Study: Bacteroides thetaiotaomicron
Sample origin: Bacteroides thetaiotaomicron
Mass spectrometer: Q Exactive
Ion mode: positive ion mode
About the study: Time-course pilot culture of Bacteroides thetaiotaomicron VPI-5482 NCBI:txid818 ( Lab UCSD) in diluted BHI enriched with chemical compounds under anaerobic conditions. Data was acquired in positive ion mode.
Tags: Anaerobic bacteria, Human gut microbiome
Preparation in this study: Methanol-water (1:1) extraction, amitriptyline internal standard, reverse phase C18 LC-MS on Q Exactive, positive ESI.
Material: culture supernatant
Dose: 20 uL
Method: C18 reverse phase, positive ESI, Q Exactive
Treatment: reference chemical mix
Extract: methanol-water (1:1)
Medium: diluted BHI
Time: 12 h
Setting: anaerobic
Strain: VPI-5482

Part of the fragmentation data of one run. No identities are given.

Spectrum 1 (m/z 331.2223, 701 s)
62.982 : 39
98.984 : 14
272.134 : 5
331.222 : 100
